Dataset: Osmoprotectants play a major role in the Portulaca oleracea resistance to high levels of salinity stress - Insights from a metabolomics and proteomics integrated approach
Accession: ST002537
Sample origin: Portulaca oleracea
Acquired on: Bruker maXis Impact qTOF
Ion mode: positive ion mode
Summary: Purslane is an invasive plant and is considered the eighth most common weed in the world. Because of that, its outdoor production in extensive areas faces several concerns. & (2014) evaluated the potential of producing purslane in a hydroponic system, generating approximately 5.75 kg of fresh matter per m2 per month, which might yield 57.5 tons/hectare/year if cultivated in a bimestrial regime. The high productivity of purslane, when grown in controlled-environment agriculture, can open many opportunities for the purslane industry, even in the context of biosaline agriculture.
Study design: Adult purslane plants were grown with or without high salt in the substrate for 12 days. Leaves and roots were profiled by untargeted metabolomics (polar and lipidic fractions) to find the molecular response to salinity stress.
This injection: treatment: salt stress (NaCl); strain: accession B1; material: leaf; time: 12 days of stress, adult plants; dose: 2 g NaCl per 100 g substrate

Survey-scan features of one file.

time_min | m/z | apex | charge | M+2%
9.08 | 347.369 | 2.2e3 | 1 | -
9.08 | 306.895 | 1.2e3 | - | -
9.08 | 482.407 | 1.1e3 | - | -
9.09 | 471.798 | 1.2e3 | - | -
9.09 | 415.432 | 1.1e3 | - | -
9.11 | 285.257 | 1.0e3 | - | -
9.11 | 777.899 | 9.6e2 | - | -
9.12 | 764.634 | 1.2e3 | - | -
9.12 | 430.914 | 1.1e3 | - | -
9.12 | 700.846 | 9.1e2 | - | -
9.13 | 831.669 | 1.1e3 | - | -
9.13 | 345.135 | 1.1e3 | - | -
9.14 | 409.384 | 8.8e2 | - | -
9.15 | 509.851 | 9.3e2 | - | -
9.15 | 855.291 | 8.6e2 | - | -
9.17 | 719.857 | 8.5e2 | - | -
9.18 | 830.666 | 1.7e3 | - | -
9.19 | 886.720 | 1.3e3 | - | -
9.21 | 752.038 | 8.7e2 | - | -
9.21 | 905.842 | 8.6e2 | - | -
9.22 | 809.582 | 9.8e2 | - | -
9.22 | 486.308 | 8.9e2 | - | -
9.22 | 354.286 | 9.4e2 | - | -
9.22 | 867.622 | 9.0e2 | - | -
9.22 | 623.033 | 8.8e2 | - | -
9.22 | 874.972 | 8.6e2 | - | -
9.23 | 1521.978 | 9.0e2 | - | -
9.24 | 749.619 | 2.2e3 | - | -
9.24 | 836.275 | 1.4e3 | - | -
9.24 | 739.542 | 1.0e3 | - | -
9.24 | 406.331 | 8.3e2 | - | -
9.24 | 308.195 | 8.2e2 | - | -
9.26 | 931.597 | 2.0e3 | 1 | 32
9.27 | 569.433 | 1.1e3 | - | -
9.27 | 1050.820 | 9.7e2 | - | -
9.27 | 933.015 | 8.2e2 | - | -
9.28 | 838.601 | 1.2e3 | 2 | -
9.29 | 955.188 | 1.1e3 | - | -
9.31 | 932.600 | 1.3e3 | - | -
9.32 | 491.840 | 1.2e3 | - | -
9.32 | 471.797 | 9.2e2 | - | -
9.32 | 324.154 | 9.9e2 | - | -
9.32 | 664.469 | 8.8e2 | - | -
9.32 | 473.831 | 8.8e2 | - | -
9.33 | 306.896 | 1.0e3 | - | -
9.33 | 909.548 | 9.2e2 | - | -
9.34 | 430.914 | 1.1e3 | - | -
9.34 | 810.083 | 1.0e3 | - | -
9.34 | 751.541 | 8.8e2 | 2 | -
9.35 | 894.319 | 9.4e2 | - | -
9.35 | 700.511 | 8.2e2 | - | -
9.36 | 778.235 | 1.0e3 | - | -
9.37 | 896.643 | 9.2e2 | 2 | -
9.37 | 681.164 | 8.8e2 | - | -
9.38 | 397.273 | 8.6e2 | - | -
9.39 | 984.209 | 1.0e3 | - | -
9.39 | 894.695 | 9.4e2 | - | -
9.39 | 378.901 | 8.6e2 | - | -
9.40 | 549.409 | 9.2e2 | - | -
9.42 | 297.244 | 8.8e2 | - | -
9.42 | 925.766 | 8.4e2 | - | -
9.42 | 785.659 | 1.1e3 | - | -
9.42 | 308.195 | 8.5e2 | - | -
9.43 | 393.297 | 1.1e3 | - | -
9.43 | 353.265 | 9.5e2 | - | -
9.43 | 306.894 | 8.1e2 | - | -
9.44 | 486.307 | 1.0e3 | - | -
9.44 | 809.583 | 9.9e2 | - | -
9.44 | 406.330 | 8.2e2 | - | -
9.47 | 797.583 | 1.4e3 | - | -
9.47 | 300.897 | 1.1e3 | - | -
9.47 | 643.568 | 1.3e3 | - | -
9.48 | 983.710 | 9.4e2 | - | -
9.48 | 549.408 | 8.6e2 | - | -
9.49 | 426.441 | 2.1e3 | - | -
9.49 | 855.624 | 9.9e2 | - | -
9.50 | 344.228 | 9.5e2 | - | -
9.50 | 492.842 | 9.2e2 | - | -
9.50 | 471.798 | 8.9e2 | - | -
9.51 | 670.543 | 1.9e3 | - | -
9.51 | 722.518 | 1.0e3 | - | -
9.51 | 331.925 | 8.6e2 | - | -
9.52 | 339.347 | 1.3e3 | - | -
9.52 | 482.407 | 1.3e3 | - | -
9.52 | 630.599 | 8.9e2 | - | -
9.52 | 463.393 | 2.3e3 | - | -
9.53 | 297.243 | 1.1e3 | - | -
9.53 | 353.269 | 9.2e2 | - | -
9.54 | 816.929 | 1.1e3 | - | -
9.54 | 896.715 | 8.9e2 | - | -
9.55 | 345.135 | 1.2e3 | - | -
9.56 | 470.334 | 1.2e3 | - | -
9.56 | 378.901 | 9.0e2 | - | -
9.57 | 1331.970 | 8.4e2 | 1 | -
9.58 | 925.665 | 1.1e3 | 2 | -
9.58 | 758.556 | 1.0e3 | - | -
9.58 | 778.569 | 9.8e2 | - | -
9.58 | 517.440 | 9.6e2 | - | -
9.58 | 1467.012 | 8.8e2 | - | -
9.59 | 917.581 | 1.0e3 | - | -
